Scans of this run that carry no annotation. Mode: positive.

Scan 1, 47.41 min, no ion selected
```text
780.9/100
```

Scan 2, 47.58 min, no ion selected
```text
780.8/100
```

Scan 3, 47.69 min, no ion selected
```text
781.2/100
```

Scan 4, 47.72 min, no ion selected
```text
783.5/100
```

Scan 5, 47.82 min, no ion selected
```text
781.1/100
781.3/100
```

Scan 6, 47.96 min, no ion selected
```text
780.9/100
```

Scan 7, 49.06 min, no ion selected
```text
706.0/100
```

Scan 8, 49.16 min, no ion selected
```text
409.0/100
```

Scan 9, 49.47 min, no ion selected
```text
995.1/100
```

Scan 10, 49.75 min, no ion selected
```text
1034.1/100
```

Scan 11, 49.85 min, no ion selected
```text
666.4/100
```

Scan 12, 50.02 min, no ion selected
```text
730.3/100
```

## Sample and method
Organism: Homo sapiens
Acquired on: ABI Sciex 4000 QTrap
Study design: Lipidomics of fibroblasts defective in peroxisome division factors (DLP1, NME3, Pex11β) compared with controls. Mouse embryonic fibroblasts from Drp1- and Pex11β-knockout mice are compared with wild type. Phospholipid composition was measured by targeted LC-MS/MS.
Material: cultured human fibroblasts
Method: reversed phase, PE detection
This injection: chromatography: Reversed phase; Aquity BEH C18 (150 × 1.0 mm, 1.7 μm)
Study: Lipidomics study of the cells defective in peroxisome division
